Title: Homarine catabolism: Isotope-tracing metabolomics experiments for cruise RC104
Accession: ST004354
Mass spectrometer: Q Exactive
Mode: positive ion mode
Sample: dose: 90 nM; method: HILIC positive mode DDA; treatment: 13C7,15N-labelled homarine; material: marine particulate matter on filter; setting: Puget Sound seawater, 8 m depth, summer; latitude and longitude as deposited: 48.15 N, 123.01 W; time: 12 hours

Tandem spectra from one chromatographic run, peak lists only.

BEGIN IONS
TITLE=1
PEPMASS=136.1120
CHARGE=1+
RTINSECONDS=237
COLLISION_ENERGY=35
121.0887 2
136.1120 100
END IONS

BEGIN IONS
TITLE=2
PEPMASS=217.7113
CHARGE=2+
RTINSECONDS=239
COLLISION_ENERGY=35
69.3973 100
73.5186 74
75.5629 81
75.7689 86
78.9627 79
80.4602 88
92.1957 77
100.7458 76
113.4554 81
120.4172 79
127.4668 79
139.3578 81
143.0475 77
156.3622 74
192.8135 83
252.1392 83
385.2703 76
398.2194 86
END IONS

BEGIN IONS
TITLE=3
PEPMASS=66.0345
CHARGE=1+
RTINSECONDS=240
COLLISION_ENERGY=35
52.3668 3
63.2864 3
66.0346 100
END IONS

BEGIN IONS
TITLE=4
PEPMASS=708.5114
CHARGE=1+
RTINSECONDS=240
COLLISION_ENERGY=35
57.0707 7
90.8649 7
167.8710 6
185.9111 7
214.0648 100
234.0770 14
269.7516 7
301.9995 14
327.0786 29
383.1410 28
439.2012 35
495.2658 69
518.8918 7
551.3265 21
568.0634 8
607.3901 32
663.4537 75
687.8865 7
END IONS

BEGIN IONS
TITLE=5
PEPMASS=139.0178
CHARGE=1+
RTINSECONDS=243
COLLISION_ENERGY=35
56.9656 8
93.0451 3
121.0398 100
END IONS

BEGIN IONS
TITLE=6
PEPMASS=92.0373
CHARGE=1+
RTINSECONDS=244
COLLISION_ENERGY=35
52.0190 100
65.0267 14
86.9501 7
89.0946 8
END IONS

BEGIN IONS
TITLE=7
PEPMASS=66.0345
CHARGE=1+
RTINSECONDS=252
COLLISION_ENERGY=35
53.6256 2
54.2326 2
54.8764 2
54.9694 3
58.1278 2
62.0126 3
66.0346 100
END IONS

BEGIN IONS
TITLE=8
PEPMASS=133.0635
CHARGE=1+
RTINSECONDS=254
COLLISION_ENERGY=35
80.0627 48
133.0636 100
END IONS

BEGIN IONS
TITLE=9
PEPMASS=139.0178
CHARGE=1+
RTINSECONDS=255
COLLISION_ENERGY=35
52.9103 3
56.9654 10
102.0934 3
111.0557 4
120.0731 3
121.0398 100
121.9423 3
END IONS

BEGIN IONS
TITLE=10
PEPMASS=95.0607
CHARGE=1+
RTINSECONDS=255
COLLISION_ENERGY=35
53.9983 8
54.0347 26
67.0549 16
68.0502 6
72.0286 32
77.9925 7
95.0608 100
END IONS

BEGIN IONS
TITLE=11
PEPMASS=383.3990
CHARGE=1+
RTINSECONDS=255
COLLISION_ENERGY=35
128.9536 19
187.2176 12
193.1338 100
216.8310 24
216.8437 86
313.1753 32
364.8675 15
365.2076 16
END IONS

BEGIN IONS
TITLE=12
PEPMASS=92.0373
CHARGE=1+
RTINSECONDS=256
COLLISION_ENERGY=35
52.0190 100
61.0700 7
62.9171 6
65.0267 21
66.0221 7
92.0375 8
END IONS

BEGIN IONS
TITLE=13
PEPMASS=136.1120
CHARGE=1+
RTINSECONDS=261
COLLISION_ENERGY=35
121.0888 2
136.1121 100
END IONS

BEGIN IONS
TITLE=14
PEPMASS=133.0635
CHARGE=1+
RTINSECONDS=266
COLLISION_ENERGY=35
55.0501 72
88.0220 100
90.8680 77
95.1194 74
END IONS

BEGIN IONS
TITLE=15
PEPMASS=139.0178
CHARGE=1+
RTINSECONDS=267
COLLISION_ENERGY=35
56.9656 21
58.0533 6
74.0865 6
78.9925 5
111.0922 6
121.0398 100
121.9428 7
END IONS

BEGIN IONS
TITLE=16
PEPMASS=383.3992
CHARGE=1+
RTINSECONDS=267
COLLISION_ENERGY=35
87.1118 17
99.8915 16
193.1336 100
313.1767 33
313.2613 15
329.9050 14
364.8669 18
365.2077 25
365.8683 16
END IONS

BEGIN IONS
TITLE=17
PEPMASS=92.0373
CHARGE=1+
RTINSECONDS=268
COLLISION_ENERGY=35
52.0190 100
61.9208 6
65.0267 19
72.9418 7
83.0169 6
92.0374 10
END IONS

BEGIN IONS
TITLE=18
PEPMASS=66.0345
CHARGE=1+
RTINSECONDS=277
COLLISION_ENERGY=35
61.1969 3
62.7693 2
66.0346 100
END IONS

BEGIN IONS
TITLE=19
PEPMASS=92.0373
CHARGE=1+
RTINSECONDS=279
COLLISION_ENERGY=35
52.0190 100
56.9220 5
65.0267 18
72.9221 6
76.0549 7
92.0376 14
END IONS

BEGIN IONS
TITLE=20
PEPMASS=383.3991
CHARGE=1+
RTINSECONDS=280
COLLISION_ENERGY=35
78.0467 13
78.9991 15
128.9537 25
168.1563 13
193.1339 100
251.9691 13
256.9215 15
313.1757 36
379.9671 17
END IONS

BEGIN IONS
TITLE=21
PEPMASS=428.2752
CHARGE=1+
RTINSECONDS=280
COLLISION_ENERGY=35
50.0317 10
52.9471 13
91.0450 12
215.8885 100
325.3293 29
329.6934 16
END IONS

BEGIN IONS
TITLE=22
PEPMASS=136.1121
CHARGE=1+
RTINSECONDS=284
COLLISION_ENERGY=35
121.0887 2
136.1120 100
END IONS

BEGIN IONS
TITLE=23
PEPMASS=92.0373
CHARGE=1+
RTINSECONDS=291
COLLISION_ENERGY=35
52.0190 100
65.0267 17
79.9968 6
92.0375 8
END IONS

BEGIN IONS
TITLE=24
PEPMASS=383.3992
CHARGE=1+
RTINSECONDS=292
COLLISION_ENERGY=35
66.0100 15
82.9292 12
118.8837 13
145.0859 15
193.1336 97
214.1339 100
214.1472 87
227.2660 14
277.1456 13
313.1764 24
365.2071 16
END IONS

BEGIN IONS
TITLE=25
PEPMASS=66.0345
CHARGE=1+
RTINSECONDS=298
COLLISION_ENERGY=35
59.3389 2
66.0345 100
END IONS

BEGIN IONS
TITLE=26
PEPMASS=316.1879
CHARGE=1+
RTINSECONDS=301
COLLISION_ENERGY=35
71.0861 9
73.9807 9
85.1021 12
88.0764 13
106.0868 17
261.0845 9
286.7536 9
298.2933 11
316.1881 100
END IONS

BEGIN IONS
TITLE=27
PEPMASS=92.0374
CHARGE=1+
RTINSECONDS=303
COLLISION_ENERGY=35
52.0190 100
65.0268 16
72.9219 7
92.0375 9
END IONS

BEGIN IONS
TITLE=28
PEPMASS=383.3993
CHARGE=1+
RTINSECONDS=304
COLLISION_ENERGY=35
63.8885 16
78.9138 18
128.9535 24
165.1388 26
165.9145 16
193.1334 100
226.8479 19
270.7463 14
END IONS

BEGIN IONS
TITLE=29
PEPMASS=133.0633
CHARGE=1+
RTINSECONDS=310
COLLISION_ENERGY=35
88.0219 71
105.0702 100
130.9017 54
133.0638 56
END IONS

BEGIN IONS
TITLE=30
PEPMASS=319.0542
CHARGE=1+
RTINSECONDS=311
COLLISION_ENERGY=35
112.0737 6
144.9929 36
196.1638 3
234.0770 100
END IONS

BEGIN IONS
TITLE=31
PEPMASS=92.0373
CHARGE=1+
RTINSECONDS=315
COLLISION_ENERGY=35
52.0190 100
65.0267 17
66.0220 8
69.9203 8
72.9064 10
72.9519 11
92.0373 15
END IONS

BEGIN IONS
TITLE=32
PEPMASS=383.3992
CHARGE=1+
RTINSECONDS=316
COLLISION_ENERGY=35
57.9864 13
107.9671 29
127.1520 16
145.0856 15
193.1335 100
218.7744 52
313.1751 25
338.3408 17
365.8649 17
END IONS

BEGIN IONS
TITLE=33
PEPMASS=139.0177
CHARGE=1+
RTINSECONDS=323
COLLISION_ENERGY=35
56.9655 100
62.0927 27
63.9431 27
94.0654 29
96.0451 26
111.0557 53
121.0398 82
END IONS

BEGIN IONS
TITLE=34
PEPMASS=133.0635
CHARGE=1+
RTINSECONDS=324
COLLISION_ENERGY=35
72.0815 93
99.8859 85
133.0636 100
END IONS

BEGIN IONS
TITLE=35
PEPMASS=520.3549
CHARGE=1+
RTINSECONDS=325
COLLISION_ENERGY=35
58.9091 24
63.9931 21
125.9854 24
219.9691 23
251.0467 100
307.1081 50
363.1722 73
419.2344 33
454.4337 26
475.2974 49
520.3546 38
END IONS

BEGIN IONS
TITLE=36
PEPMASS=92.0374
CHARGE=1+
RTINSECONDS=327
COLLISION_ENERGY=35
52.0190 100
54.9588 7
56.9774 7
65.0267 20
66.0219 12
67.0057 7
67.0713 7
92.0373 19
END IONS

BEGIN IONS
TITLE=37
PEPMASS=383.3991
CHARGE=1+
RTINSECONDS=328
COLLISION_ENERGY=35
78.8860 11
78.9290 14
105.0599 13
128.9534 15
145.0856 16
188.8794 13
193.1335 100
213.1969 20
313.1754 31
364.8655 16
373.8439 13
END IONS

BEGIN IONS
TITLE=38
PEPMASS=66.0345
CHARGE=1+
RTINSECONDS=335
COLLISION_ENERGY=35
50.1024 2
58.5977 2
59.8239 3
61.7579 2
63.8825 2
66.0346 100
END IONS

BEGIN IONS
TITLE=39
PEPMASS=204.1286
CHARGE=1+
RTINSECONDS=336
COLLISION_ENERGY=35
59.0612 7
61.0861 7
146.0755 100
173.9413 7
END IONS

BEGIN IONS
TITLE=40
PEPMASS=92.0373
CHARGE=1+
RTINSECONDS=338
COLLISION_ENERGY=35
52.0190 100
65.0267 18
66.0220 7
92.0375 16
END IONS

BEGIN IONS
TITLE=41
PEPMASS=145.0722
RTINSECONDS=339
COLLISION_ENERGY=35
62.9297 1
100.0794 5
100.0855 3
101.0553 5
101.0614 4
101.0827 1
102.0585 3
121.9663 7
130.0532 3
130.0594 2
131.0564 1
145.0721 100
END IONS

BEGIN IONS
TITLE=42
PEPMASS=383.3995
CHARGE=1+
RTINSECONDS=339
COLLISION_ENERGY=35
61.0035 9
107.9670 10
128.9537 9
190.0285 9
193.1332 55
215.0802 100
245.8014 9
247.1414 9
260.8198 9
313.1759 22
379.8764 12
END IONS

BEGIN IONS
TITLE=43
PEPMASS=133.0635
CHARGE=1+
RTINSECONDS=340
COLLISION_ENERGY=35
59.0336 71
72.0815 100
96.9678 83
103.0337 85
115.9659 74
END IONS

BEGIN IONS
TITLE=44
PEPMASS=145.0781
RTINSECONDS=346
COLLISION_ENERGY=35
62.9298 1
100.0794 11
100.0856 6
101.0553 10
101.0615 9
101.0827 2
102.0586 5
121.9663 8
130.0533 6
130.0595 4
131.0565 1
145.0784 100
END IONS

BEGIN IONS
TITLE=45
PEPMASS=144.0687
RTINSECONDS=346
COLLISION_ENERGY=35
99.0760 4
99.0822 3
100.0519 5
100.0581 4
100.0794 2
100.0855 1
101.0553 5
101.0614 2
121.9664 1
129.0499 3
129.0561 2
130.0532 1
144.0687 100
END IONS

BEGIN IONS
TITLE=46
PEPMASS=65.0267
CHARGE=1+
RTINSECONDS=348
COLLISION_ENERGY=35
52.0995 79
61.9534 90
62.6258 76
65.0266 100
END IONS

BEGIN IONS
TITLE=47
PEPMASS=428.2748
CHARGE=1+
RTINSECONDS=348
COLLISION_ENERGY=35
53.9724 28
78.9024 30
91.0222 30
158.8148 34
219.0918 62
219.1042 100
286.2666 34
325.3297 88
342.7757 30
379.3369 40
385.1915 32
END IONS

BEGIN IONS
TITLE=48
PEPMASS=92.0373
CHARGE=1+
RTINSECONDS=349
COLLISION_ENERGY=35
52.0190 100
61.9198 6
65.0266 20
72.9473 8
73.0196 6
92.0373 16
END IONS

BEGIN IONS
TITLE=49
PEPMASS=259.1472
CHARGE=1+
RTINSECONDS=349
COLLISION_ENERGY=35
57.0705 9
92.0321 8
114.0916 100
175.1105 9
189.1636 9
217.1588 38
231.1740 17
236.0559 8
241.1569 10
242.1386 12
END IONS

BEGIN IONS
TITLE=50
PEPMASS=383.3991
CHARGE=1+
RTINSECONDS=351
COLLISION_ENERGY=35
128.9538 28
145.0862 13
161.0323 12
163.0201 11
193.1335 100
203.9249 13
203.9353 12
220.9547 38
238.2459 11
313.1761 28
365.2076 15
END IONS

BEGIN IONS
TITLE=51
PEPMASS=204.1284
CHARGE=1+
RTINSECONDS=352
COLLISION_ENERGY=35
59.0611 11
146.0755 100
END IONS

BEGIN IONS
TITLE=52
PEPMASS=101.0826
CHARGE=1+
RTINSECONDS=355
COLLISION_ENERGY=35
59.0610 2
74.0971 1
93.1180 1
101.0827 100
END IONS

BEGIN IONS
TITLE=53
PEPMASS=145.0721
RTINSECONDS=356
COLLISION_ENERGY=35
100.0793 5
100.0855 3
101.0553 6
101.0614 4
101.0826 1
102.0586 3
121.9662 2
130.0531 3
130.0594 2
131.0565 1
145.0721 100
END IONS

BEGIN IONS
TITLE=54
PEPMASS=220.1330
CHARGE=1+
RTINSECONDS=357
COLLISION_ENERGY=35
133.1012 3
161.0960 100
164.1070 6
203.1067 7
220.1332 4
END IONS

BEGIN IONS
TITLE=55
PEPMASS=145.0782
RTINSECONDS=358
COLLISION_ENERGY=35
100.0794 9
100.0855 6
101.0554 10
101.0615 8
101.0828 2
102.0587 6
121.9664 4
130.0533 5
130.0596 4
131.0567 1
145.0784 100
END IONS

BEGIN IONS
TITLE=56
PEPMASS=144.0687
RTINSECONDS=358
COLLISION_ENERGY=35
99.0760 4
100.0520 4
100.0794 2
101.0553 4
121.9664 1
129.0499 2
130.0532 1
144.0688 100
END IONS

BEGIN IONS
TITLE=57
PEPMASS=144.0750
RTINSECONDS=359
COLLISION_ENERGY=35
99.0760 6
99.0822 5
100.0520 6
100.0582 6
100.0793 3
100.0857 1
101.0553 7
101.0614 3
121.9663 1
129.0498 4
129.0561 3
130.0531 2
144.0750 100
END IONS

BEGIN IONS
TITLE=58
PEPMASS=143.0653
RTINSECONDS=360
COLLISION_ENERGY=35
98.0727 3
98.0790 1
99.0486 2
99.0548 1
99.0761 2
99.0823 1
100.0520 5
100.0581 1
101.0554 1
128.0467 2
128.0531 1
129.0501 1
143.0656 100
END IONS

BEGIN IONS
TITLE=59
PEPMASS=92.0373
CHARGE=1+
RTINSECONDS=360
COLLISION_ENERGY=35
52.0190 100
61.9011 7
65.0267 17
67.0389 8
82.9637 7
92.0370 9
END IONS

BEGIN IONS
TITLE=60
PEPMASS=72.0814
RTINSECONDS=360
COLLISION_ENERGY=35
53.0394 1
55.0550 18
56.0502 1
57.0581 6
72.0815 100
END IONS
